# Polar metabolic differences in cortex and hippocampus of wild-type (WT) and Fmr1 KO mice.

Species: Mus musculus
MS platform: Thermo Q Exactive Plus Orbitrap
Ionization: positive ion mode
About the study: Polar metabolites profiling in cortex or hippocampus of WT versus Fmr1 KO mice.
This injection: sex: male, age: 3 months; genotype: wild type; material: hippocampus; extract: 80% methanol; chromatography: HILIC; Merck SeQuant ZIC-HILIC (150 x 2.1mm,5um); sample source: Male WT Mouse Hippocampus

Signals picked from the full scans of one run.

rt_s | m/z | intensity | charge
271 | 314.268 | 6.0e4 | -
271 | 238.107 | 5.9e4 | -
271 | 297.242 | 5.4e4 | -
271 | 323.095 | 4.8e4 | -
271 | 610.183 | 4.0e4 | -
272 | 158.081 | 4.4e5 | -
272 | 324.091 | 1.7e5 | -
272 | 152.057 | 9.6e4 | -
272 | 156.102 | 8.6e4 | -
272 | 251.200 | 6.4e4 | -
272 | 132.077 | 4.8e4 | -
272 | 285.200 | 3.9e4 | -
272 | 192.159 | 3.7e4 | -
274 | 258.074 | 2.5e5 | -
274 | 136.068 | 1.7e5 | -
274 | 159.149 | 4.7e4 | -
275 | 114.070 | 2.2e5 | -
275 | 220.127 | 1.9e5 | -
275 | 300.277 | 1.3e5 | -
275 | 369.149 | 8.4e4 | -
275 | 76.076 | 6.5e4 | -
275 | 311.127 | 6.2e4 | -
275 | 941.975 | 3.5e4 | -
277 | 90.055 | 4.5e5 | -
277 | 115.087 | 2.9e5 | -
277 | 221.116 | 1.3e5 | -
277 | 85.029 | 1.3e5 | -
277 | 171.100 | 9.6e4 | -
277 | 142.123 | 7.2e4 | -
277 | 167.076 | 6.4e4 | -
277 | 136.084 | 5.8e4 | -
277 | 115.073 | 5.7e4 | -
277 | 149.020 | 4.5e4 | -
278 | 227.125 | 4.3e5 | -
278 | 178.053 | 2.4e5 | -
278 | 114.074 | 7.8e4 | -
278 | 114.058 | 7.7e4 | -
278 | 255.206 | 6.1e4 | -
278 | 366.151 | 4.5e4 | -
278 | 222.149 | 4.1e4 | -
279 | 325.154 | 2.1e5 | -
279 | 784.733 | 1.1e5 | -
279 | 333.176 | 9.6e4 | -
279 | 159.065 | 7.7e4 | -
279 | 253.227 | 6.2e4 | -
279 | 124.040 | 5.8e4 | -
279 | 206.081 | 4.7e4 | -
279 | 198.185 | 4.5e4 | -
281 | 115.063 | 5.0e5 | -
281 | 172.112 | 2.0e5 | -
281 | 136.048 | 1.3e5 | -
281 | 286.958 | 1.1e5 | -
281 | 226.082 | 8.9e4 | -
281 | 100.040 | 7.5e4 | -
281 | 346.160 | 6.6e4 | -
281 | 122.071 | 5.2e4 | -
281 | 187.144 | 4.7e4 | -
282 | 245.149 | 4.9e5 | 1
282 | 530.529 | 4.7e5 | -
282 | 120.088 | 1.0e5 | -
282 | 181.064 | 9.6e4 | -
282 | 143.081 | 7.1e4 | -
282 | 400.244 | 6.4e4 | -
282 | 215.103 | 5.5e4 | -
282 | 208.133 | 5.5e4 | -
282 | 140.107 | 4.0e4 | -
282 | 180.138 | 3.7e4 | -
284 | 114.063 | 3.0e5 | -
284 | 114.062 | 2.7e5 | -
284 | 175.108 | 6.7e4 | -
284 | 167.154 | 5.1e4 | -
284 | 198.112 | 4.6e4 | -
284 | 236.113 | 4.5e4 | -
284 | 201.123 | 4.3e4 | -
284 | 82.066 | 3.7e4 | -
285 | 166.078 | 1.4e5 | -
285 | 251.054 | 8.8e4 | -
285 | 146.117 | 8.2e4 | -
285 | 114.076 | 7.5e4 | -
285 | 200.128 | 6.8e4 | -
285 | 139.058 | 6.5e4 | -
285 | 86.072 | 5.7e4 | -
287 | 172.080 | 6.6e4 | -
287 | 731.605 | 4.4e4 | -
287 | 95.050 | 4.3e4 | -
288 | 91.055 | 6.1e5 | -
288 | 149.060 | 4.7e5 | -
288 | 132.066 | 2.5e5 | -
288 | 230.158 | 2.1e5 | -
288 | 212.084 | 1.6e5 | -
288 | 298.114 | 1.5e5 | -
288 | 210.050 | 1.5e5 | -
288 | 117.102 | 1.4e5 | -
288 | 276.126 | 1.3e5 | -
288 | 212.105 | 1.1e5 | -
288 | 784.399 | 1.0e5 | -
288 | 454.119 | 9.1e4 | -
288 | 102.047 | 8.7e4 | -
288 | 119.073 | 7.9e4 | -
288 | 105.070 | 7.4e4 | -
290 | 131.049 | 4.4e5 | 1
290 | 138.103 | 1.8e5 | -
290 | 190.086 | 1.5e5 | -
290 | 212.087 | 1.3e5 | -
290 | 126.022 | 1.1e5 | -
290 | 190.014 | 7.5e4 | -
290 | 261.121 | 5.9e4 | -
290 | 79.055 | 5.5e4 | -
290 | 85.051 | 5.0e4 | -
290 | 159.149 | 3.8e4 | -
291 | 171.076 | 7.4e5 | -
291 | 119.086 | 5.2e5 | -
291 | 144.065 | 3.6e5 | -
291 | 308.091 | 2.4e5 | -
291 | 181.053 | 1.7e5 | -
291 | 167.083 | 1.4e5 | -
291 | 456.065 | 1.2e5 | -
291 | 227.970 | 8.6e4 | -
291 | 449.009 | 7.9e4 | -
291 | 404.217 | 6.7e4 | -
291 | 168.032 | 6.5e4 | -
291 | 144.081 | 6.5e4 | -
291 | 478.146 | 6.2e4 | -
291 | 163.042 | 5.9e4 | -
291 | 428.204 | 5.5e4 | -
291 | 225.196 | 5.4e4 | -
291 | 334.113 | 5.0e4 | -
291 | 226.024 | 5.0e4 | -
291 | 272.185 | 4.8e4 | -
292 | 138.055 | 6.6e5 | -
292 | 86.060 | 5.6e5 | -
292 | 271.143 | 2.5e5 | -
292 | 255.145 | 1.2e5 | -
292 | 121.078 | 1.2e5 | -
292 | 533.110 | 9.9e4 | -
292 | 371.032 | 8.9e4 | -
292 | 785.400 | 7.6e4 | -
292 | 479.051 | 6.5e4 | -
292 | 150.063 | 5.8e4 | -
294 | 114.091 | 6.7e5 | -
294 | 132.102 | 4.2e5 | -
294 | 267.058 | 3.3e5 | 1
294 | 142.069 | 3.2e5 | -
294 | 120.085 | 2.2e5 | -
294 | 227.139 | 1.2e5 | -
294 | 213.094 | 1.2e5 | -
294 | 231.170 | 1.1e5 | -
294 | 93.070 | 1.1e5 | -
294 | 204.087 | 1.0e5 | -
294 | 203.103 | 1.0e5 | -
294 | 468.065 | 8.5e4 | -
294 | 383.130 | 7.1e4 | -
294 | 182.048 | 6.6e4 | -
294 | 345.086 | 5.6e4 | -
294 | 96.008 | 5.2e4 | -
295 | 107.049 | 2.9e5 | -
295 | 193.095 | 1.3e5 | -
295 | 140.070 | 1.2e5 | -
295 | 374.105 | 7.2e4 | -
295 | 362.085 | 6.9e4 | -
295 | 118.069 | 5.1e4 | -
295 | 175.131 | 4.9e4 | -
295 | 497.132 | 3.8e4 | -
297 | 245.076 | 2.6e5 | -
297 | 269.074 | 9.3e4 | -
297 | 223.996 | 7.4e4 | -
297 | 105.066 | 7.2e4 | -
297 | 241.179 | 7.1e4 | -
297 | 305.014 | 6.4e4 | -
297 | 92.058 | 5.5e4 | -
297 | 239.970 | 5.0e4 | -
297 | 689.157 | 5.0e4 | -
298 | 302.124 | 5.7e5 | 1
298 | 72.081 | 5.5e5 | -
298 | 283.140 | 3.1e5 | -
298 | 301.139 | 1.5e5 | -
298 | 289.040 | 1.5e5 | -
298 | 186.076 | 8.5e4 | -
298 | 124.076 | 7.5e4 | -
298 | 330.073 | 7.4e4 | -
298 | 920.493 | 6.3e4 | -
298 | 368.143 | 6.2e4 | -
298 | 180.102 | 5.9e4 | -
298 | 81.070 | 5.8e4 | -
298 | 198.185 | 3.9e4 | -
300 | 119.086 | 4.8e5 | -
300 | 330.059 | 2.7e5 | -
300 | 202.014 | 1.3e5 | -
300 | 401.250 | 1.3e5 | -
300 | 252.048 | 9.2e4 | -
300 | 283.128 | 7.8e4 | -
301 | 190.107 | 3.2e5 | -
301 | 103.956 | 2.7e5 | -
301 | 226.912 | 1.8e5 | -
301 | 85.029 | 1.7e5 | -
301 | 105.954 | 1.3e5 | -
301 | 157.097 | 9.0e4 | -
301 | 120.019 | 8.0e4 | -
301 | 85.076 | 5.7e4 | -
301 | 116.062 | 4.7e4 | -
